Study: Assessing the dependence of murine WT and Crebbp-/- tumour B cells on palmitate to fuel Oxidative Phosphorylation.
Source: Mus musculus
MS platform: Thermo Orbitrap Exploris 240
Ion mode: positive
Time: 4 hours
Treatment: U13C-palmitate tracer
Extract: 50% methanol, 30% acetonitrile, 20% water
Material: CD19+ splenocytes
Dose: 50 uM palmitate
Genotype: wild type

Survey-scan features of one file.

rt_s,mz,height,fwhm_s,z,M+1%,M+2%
426,279.159,7.1e4,127,-,-,-
426,316.069,5.9e4,35,-,-,-
426,340.619,5.9e4,26,-,-,-
426,388.342,5.7e4,43,-,-,-
426,536.140,4.9e4,17,-,-,-
427,190.107,4.5e5,25,-,-,-
427,486.281,1.8e5,32,-,-,-
427,212.113,9.2e4,14,-,-,-
427,234.084,6.0e4,21,-,-,-
427,174.112,5.6e4,47,-,-,-
428,316.162,1.6e5,43,-,-,-
428,447.692,5.7e4,46,-,-,-
429,195.121,2.6e5,118,-,-,-
429,212.052,9.6e4,17,-,-,-
429,248.113,8.5e4,13,-,-,-
429,104.073,6.9e4,18,-,-,-
429,95.061,1.0e6,13,-,-,-
429,452.217,9.1e4,10,-,-,-
429,657.256,8.1e4,30,-,-,-
429,664.117,5.0e4,9,-,-,-
429,136.087,4.9e4,21,-,-,-
430,74.060,3.1e5,13,-,-,-
430,128.071,7.0e4,58,-,-,-
430,172.153,5.6e4,13,-,-,-
430,469.705,5.6e4,8,-,-,-
430,467.147,4.7e4,21,-,-,-
431,102.055,4.6e5,11,-,-,-
431,122.096,3.7e5,13,-,-,-
431,241.130,3.5e5,9,1,16,17
431,216.066,1.3e5,18,-,-,-
431,212.137,1.2e5,18,-,-,-
431,100.078,1.0e5,6,-,-,-
431,234.085,7.8e4,9,-,-,-
431,299.160,7.1e4,50,-,-,-
431,318.155,5.1e4,42,-,-,-
431,226.994,5.0e4,58,-,-,-
432,339.621,3.2e5,33,2,36,-
432,518.114,1.5e5,12,1,24,-
432,550.709,1.2e5,10,-,-,-
432,331.153,1.0e5,9,-,-,-
432,427.154,8.9e4,19,-,-,-
432,235.076,8.5e4,9,-,-,-
432,263.074,8.1e4,14,-,-,-
432,375.117,6.1e4,7,-,-,-
432,199.133,6.0e4,63,-,-,-
432,170.129,5.7e4,18,-,-,-
432,164.029,5.6e4,7,-,-,-
432,223.116,5.2e4,110,-,-,-
433,656.253,3.0e5,31,-,-,-
433,187.108,1.5e5,57,-,-,-
433,430.105,1.3e5,12,-,-,-
433,442.157,1.2e5,8,-,-,-
433,336.612,1.0e5,19,-,-,-
433,172.133,1.0e5,498,-,-,-
433,596.092,7.9e4,13,-,-,-
433,302.139,6.3e4,54,-,-,-
434,193.095,2.0e5,14,-,-,-
434,370.234,8.8e4,42,-,-,-
434,307.026,8.4e4,14,-,-,-
434,414.141,7.3e4,14,-,-,-
434,89.071,5.0e4,39,-,-,-
434,547.701,4.9e4,10,-,-,-
434,283.227,4.7e4,46,-,-,-
435,212.089,5.7e5,37,-,-,-
435,461.139,1.4e5,28,-,-,-
435,321.100,1.0e5,11,-,-,-
435,246.134,9.8e4,59,-,-,-
435,290.123,9.7e4,66,-,-,-
435,439.211,8.8e4,20,-,-,-
435,399.081,5.2e4,11,-,-,-
435,616.177,4.9e4,39,-,-,-
436,276.192,5.1e5,9,1,13,-
436,382.201,5.1e5,37,1,17,-
436,405.199,3.8e5,29,1,23,-
436,203.053,1.8e5,12,-,-,-
436,252.049,8.7e4,12,-,-,-
436,388.197,7.4e4,11,-,-,-
436,98.071,6.7e4,64,-,-,-
436,302.071,5.7e4,14,-,-,-
436,209.069,5.0e4,12,-,-,-
437,191.103,1.7e5,8,-,-,-
437,487.279,1.5e5,9,-,-,-
437,261.121,1.0e5,29,-,-,-
437,176.092,9.3e4,49,-,-,-
437,280.092,9.3e4,10,-,-,-
437,235.077,8.1e4,5,-,-,-
437,405.172,5.8e4,47,-,-,-
437,592.162,5.5e4,4,-,-,-
438,172.116,4.5e5,130,-,-,-
438,570.180,4.2e5,6,1,18,14
438,105.074,3.9e5,34,-,-,-
438,104.073,8.2e4,7,-,-,-
438,225.123,5.6e4,46,-,-,-
438,555.120,5.5e4,5,-,-,-
438,421.174,5.2e4,14,-,-,-
438,596.077,5.2e4,5,-,-,-
438,385.004,5.1e4,13,-,-,-
439,574.095,4.3e5,10,1,22,-
439,359.092,1.5e5,6,-,-,-
439,169.986,1.5e5,6,-,-,-
439,344.032,1.1e5,6,-,-,-
439,381.074,9.6e4,6,-,-,-
439,785.183,8.2e4,8,-,-,-
439,527.143,6.0e4,4,-,-,-
440,484.107,6.4e5,6,-,-,-
440,609.121,2.5e5,5,-,-,-
440,500.071,1.0e5,6,-,-,-
440,486.102,9.9e4,6,-,-,-
440,469.047,8.7e4,5,-,-,-
440,182.085,6.2e4,9,-,-,-
441,462.125,2.8e5,19,-,-,-
441,734.136,1.9e5,6,1,24,-
441,125.071,4.7e4,27,-,-,-
442,587.139,4.3e5,17,-,-,-
442,525.044,1.2e5,15,-,-,-
442,174.087,1.2e5,20,-,-,-
442,691.099,1.1e5,14,-,-,-
442,315.301,9.3e4,62,-,-,-
442,860.152,6.4e4,5,-,-,-
442,479.115,6.3e4,14,-,-,-
442,212.117,5.7e4,19,-,-,-
442,80.037,5.3e4,14,-,-,-
442,773.078,7.5e5,14,-,-,-
442,190.107,4.6e5,39,-,-,-
442,712.154,3.4e5,15,-,-,-
442,337.110,1.9e5,19,-,-,-
442,349.118,1.3e5,25,-,-,-
442,212.052,1.2e5,31,-,-,-
442,212.109,1.2e5,6,-,-,-
442,224.128,9.6e4,85,-,-,-
442,854.195,8.6e4,12,-,-,-
442,132.061,8.2e4,7,-,-,-
442,835.585,7.9e4,9,-,-,-
442,197.154,6.1e4,45,-,-,-
442,242.158,4.9e4,13,-,-,-
442,216.095,4.8e4,13,-,-,-
443,212.089,8.1e5,20,-,-,-
443,775.073,2.4e5,14,-,-,-
443,699.579,2.1e5,9,-,-,-
443,585.555,1.2e5,12,-,-,-
443,113.090,1.2e5,135,-,-,-
443,457.532,1.1e5,11,-,-,-
443,762.086,1.0e5,9,-,-,-
443,520.088,9.1e4,10,-,-,-
443,714.150,8.6e4,13,-,-,-
443,813.636,7.4e4,11,-,-,-
443,329.280,6.6e4,46,-,-,-
443,148.095,5.8e4,27,-,-,-
443,97.040,4.9e4,14,-,-,-
444,127.021,1.7e5,9,-,-,-
444,822.117,1.4e5,7,1,80,-
444,643.108,1.3e5,8,-,-,-
444,770.600,1.1e5,7,1,59,-
444,638.071,9.9e4,10,-,-,-
444,834.106,9.5e4,6,-,-,-
444,710.570,9.3e4,9,1,62,-
444,583.545,8.1e4,5,-,-,-
444,649.063,7.7e4,13,-,-,-
444,226.993,7.4e4,18,-,-,-
444,813.605,7.1e4,6,-,-,-
445,143.049,6.1e5,10,-,-,-
445,751.096,5.5e5,10,-,-,-
445,213.092,2.5e5,60,-,-,-
445,893.137,1.7e5,6,-,-,-
445,831.628,1.6e5,5,-,-,-
445,168.069,1.5e5,39,-,-,-
445,108.011,1.4e5,8,-,-,-
445,697.603,1.2e5,6,-,-,-
445,330.010,1.2e5,19,-,-,-
445,114.055,1.2e5,9,-,-,-
445,688.589,1.0e5,7,2,58,-
445,167.048,9.8e4,9,-,-,-
445,812.158,9.2e4,8,2,49,-
445,505.222,8.9e4,18,-,-,-
445,396.023,7.4e4,8,-,-,-
445,708.093,7.2e4,8,-,-,-
445,887.102,7.0e4,6,-,-,-
445,252.036,6.9e4,7,-,-,-
445,216.123,6.8e4,64,-,-,-
445,709.091,6.4e4,6,-,-,-
445,270.148,5.7e4,7,-,-,-
445,325.143,5.7e4,8,-,-,-
445,240.171,5.4e4,29,-,-,-
445,424.363,5.0e4,19,-,-,-
446,768.122,4.0e5,7,2,55,-
446,518.093,3.9e5,11,-,-,-
446,876.110,3.7e5,8,1,26,31
446,697.101,3.1e5,6,1,64,-
446,241.155,3.1e5,496,-,-,-
446,700.578,1.7e5,7,-,-,-
446,830.630,1.4e5,6,2,54,-
446,215.103,1.2e5,21,-,-,-
446,700.080,1.2e5,10,-,-,-
446,146.980,1.0e5,20,-,-,-
446,707.562,9.4e4,6,-,-,-
446,884.623,9.4e4,6,-,-,-
446,645.055,9.0e4,8,-,-,-
446,634.594,8.6e4,7,1,47,-
446,833.108,8.5e4,7,-,-,-
446,588.142,7.6e4,17,-,-,-
446,759.609,6.8e4,5,-,-,-
446,447.691,6.6e4,21,-,-,-
446,802.646,5.9e4,5,-,-,-
446,762.588,5.9e4,6,2,117,-
446,565.188,5.8e4,9,-,-,-
446,151.087,5.6e4,78,-,-,-
446,145.044,5.3e4,6,-,-,-
446,300.645,4.9e4,29,-,-,-
447,86.060,9.2e5,14,1,4,-
447,648.063,3.4e5,14,-,-,-
447,395.025,2.0e5,11,-,-,-
447,507.110,1.8e5,9,-,-,-
447,212.138,1.3e5,33,-,-,-
447,393.078,1.3e5,9,-,-,-
447,582.547,1.2e5,8,-,-,-
447,632.125,1.1e5,7,-,-,-
447,713.157,9.9e4,10,-,-,-
447,705.615,9.7e4,6,-,-,-
447,257.080,8.5e4,6,-,-,-
447,245.150,8.4e4,99,-,-,-
447,133.063,8.3e4,8,-,-,-
447,514.276,7.8e4,8,-,-,-
447,132.071,7.5e4,7,-,-,-
447,241.180,7.4e4,41,-,-,-
447,96.064,6.9e4,55,-,-,-
447,401.195,6.6e4,56,-,-,-
447,824.594,5.4e4,11,2,96,-
447,882.153,5.1e4,5,-,-,-
448,362.084,2.0e5,8,-,-,-
448,637.072,1.8e5,8,2,45,-
448,774.080,1.7e5,12,-,-,-
448,753.091,1.4e5,9,-,-,-
448,132.069,1.3e5,7,-,-,-
448,752.097,1.2e5,8,-,-,-
448,898.092,1.2e5,9,-,-,-
448,284.107,9.8e4,9,-,-,-
448,126.026,9.2e4,8,-,-,-
448,586.554,8.8e4,11,-,-,-
448,387.036,7.5e4,7,-,-,-
448,246.022,7.4e4,26,-,-,-
448,587.248,7.3e4,11,-,-,-
448,625.584,7.1e4,6,-,-,-
448,425.363,7.0e4,16,-,-,-
448,255.232,5.8e4,45,-,-,-
448,814.635,5.8e4,9,-,-,-
449,133.069,9.4e5,5,1,18,-
449,353.207,9.9e4,51,-,-,-
449,837.169,9.7e4,14,-,-,-
449,332.517,9.4e4,8,-,-,-
449,212.114,7.7e4,25,-,-,-
449,650.059,7.6e4,11,-,-,-
449,446.159,7.5e4,10,-,-,-
449,757.139,6.6e4,8,-,-,-
450,144.982,2.1e5,33,-,-,-
450,127.019,9.6e4,11,-,-,-
450,520.039,8.5e4,9,-,-,-
450,593.538,6.0e4,11,-,-,-
450,243.134,5.1e4,20,-,-,-
450,370.186,5.0e4,22,-,-,-
450,212.143,5.0e4,10,-,-,-
450,500.569,4.7e4,6,-,-,-
451,523.048,6.1e5,17,1,11,-
451,336.088,1.8e5,8,-,-,-
451,270.010,1.7e5,14,-,-,-
451,469.198,1.5e5,11,-,-,-
451,212.137,1.4e5,17,-,-,-
451,465.099,1.1e5,7,-,-,-
451,188.092,1.1e5,76,-,-,-
451,628.592,1.0e5,5,2,43,-
451,400.029,9.9e4,18,-,-,-
451,208.133,6.4e4,110,-,-,-
451,104.107,6.0e4,10,-,-,-
451,828.126,6.0e4,13,-,-,-
451,195.138,5.9e4,15,-,-,-
451,691.600,5.6e4,6,-,-,-
451,236.128,5.5e4,67,-,-,-
451,286.238,5.2e4,18,-,-,-
451,114.066,5.1e4,40,-,-,-
451,259.107,5.1e4,8,-,-,-
451,216.095,4.8e4,21,-,-,-
452,398.033,6.3e5,18,-,-,-
452,413.998,2.1e5,9,-,-,-
452,438.061,1.2e5,10,-,-,-
452,469.047,1.1e5,9,-,-,-
452,273.019,9.8e4,18,-,-,-
452,671.629,7.5e4,7,-,-,-
452,485.110,7.5e4,11,-,-,-
452,629.591,6.9e4,4,-,-,-
452,482.405,5.3e4,15,-,-,-
453,230.096,7.2e5,8,-,-,-
453,343.164,4.7e5,7,1,8,-
453,133.074,3.1e5,7,-,-,-
453,280.092,2.9e5,7,-,-,-
453,859.151,2.6e5,6,1,29,35
453,734.136,2.4e5,6,1,23,-
453,609.122,2.4e5,7,-,-,-
453,203.052,1.2e5,7,-,-,-
453,566.084,9.8e4,5,-,-,-
453,589.135,9.0e4,15,-,-,-
453,361.088,6.3e4,9,-,-,-
453,186.106,5.8e4,6,-,-,-
453,545.030,5.6e4,6,-,-,-
453,518.114,5.3e4,7,-,-,-
453,331.202,5.1e4,39,-,-,-
453,182.085,4.9e4,12,-,-,-
454,148.004,4.8e5,14,-,-,-
454,245.107,1.0e5,8,-,-,-
454,420.015,9.9e4,9,-,-,-
454,481.098,9.1e4,7,-,-,-
454,631.103,7.3e4,5,-,-,-
454,307.026,7.1e4,9,-,-,-
454,449.052,6.3e4,6,-,-,-
454,360.181,5.8e4,7,-,-,-
454,215.070,5.7e4,6,-,-,-
454,246.091,5.4e4,6,-,-,-
454,252.078,4.9e4,6,-,-,-
454,484.107,6.6e5,10,-,-,-
454,236.073,3.8e5,18,1,13,-
454,128.082,1.3e5,59,-,-,-
454,500.071,1.2e5,8,-,-,-
454,216.066,1.1e5,16,-,-,-
454,441.184,1.1e5,8,-,-,-
454,421.599,8.9e4,5,-,-,-
454,295.001,8.5e4,9,-,-,-
454,673.213,7.1e4,17,-,-,-
454,589.650,7.1e4,5,-,-,-
454,820.209,6.1e4,7,-,-,-
454,234.084,5.6e4,7,-,-,-
454,262.144,5.4e4,9,-,-,-
454,555.120,5.4e4,7,-,-,-
455,193.095,1.8e5,12,-,-,-
455,110.071,1.4e5,23,-,-,-
455,344.032,1.1e5,10,-,-,-
455,209.069,6.3e4,11,-,-,-
455,414.141,6.1e4,9,-,-,-
455,492.238,5.1e4,46,-,-,-
456,212.089,4.6e5,21,-,-,-
456,405.200,3.5e5,15,1,26,-
456,169.986,2.8e5,12,-,-,-
456,359.092,1.9e5,14,-,-,-
456,506.088,1.3e5,9,-,-,-
456,695.195,8.6e4,9,-,-,-
456,524.135,7.3e4,6,-,-,-
457,464.636,8.7e4,8,-,-,-
457,204.995,8.6e4,20,-,-,-
457,527.143,8.0e4,9,-,-,-
458,570.180,4.1e5,13,1,17,15
458,170.058,1.2e5,10,-,-,-
458,375.057,6.2e4,8,-,-,-
458,194.102,6.0e4,43,-,-,-
458,268.154,5.1e4,8,-,-,-
458,80.037,4.8e4,26,-,-,-
459,129.066,2.6e5,10,-,-,-
459,381.074,1.5e5,11,-,-,-
459,592.162,8.7e4,8,-,-,-
460,405.191,7.3e4,21,-,-,-
460,235.077,5.5e4,33,-,-,-
460,507.672,5.1e4,12,-,-,-
460,461.130,4.9e4,7,-,-,-
461,261.121,7.0e4,14,-,-,-
461,256.059,6.2e4,11,-,-,-
461,413.119,5.4e4,10,-,-,-
461,616.288,4.9e4,16,-,-,-
462,217.130,5.7e5,9,1,12,-
462,110.027,3.1e5,8,-,-,-
462,106.086,2.7e5,10,-,-,-
462,219.136,2.0e5,8,-,-,-
462,291.069,1.6e5,10,-,-,-
462,290.035,1.0e5,8,-,-,-
462,212.034,6.5e4,8,-,-,-
463,321.115,5.2e4,7,-,-,-
463,166.975,5.2e4,11,-,-,-
463,447.170,5.0e4,23,-,-,-
463,96.957,4.8e4,8,-,-,-
464,118.086,7.0e5,20,-,-,-
464,447.161,1.8e5,17,-,-,-
464,855.741,9.9e4,21,-,-,-
464,587.249,6.6e4,11,-,-,-
464,406.189,5.8e4,21,-,-,-
465,461.139,1.7e5,22,-,-,-
465,206.139,8.1e4,26,-,-,-
465,150.086,7.8e4,7,-,-,-
465,855.841,6.3e4,6,-,-,-
466,189.123,1.9e5,10,-,-,-
466,147.084,9.1e4,5,-,-,-
466,550.709,6.5e4,13,-,-,-
466,658.248,6.3e4,8,-,-,-
466,316.055,6.0e4,9,-,-,-
466,423.647,5.9e4,11,-,-,-
466,213.185,5.4e4,11,-,-,-
467,656.253,3.5e5,15,-,-,-
467,402.128,3.3e5,9,1,14,-
467,339.621,2.1e5,20,2,41,-
467,130.046,1.1e5,7,-,-,-
467,505.161,8.9e4,7,-,-,-
467,147.101,7.7e4,7,-,-,-
467,427.154,6.3e4,24,-,-,-
467,445.667,6.0e4,16,-,-,-
467,388.129,6.0e4,7,-,-,-
467,225.016,5.5e4,12,-,-,-
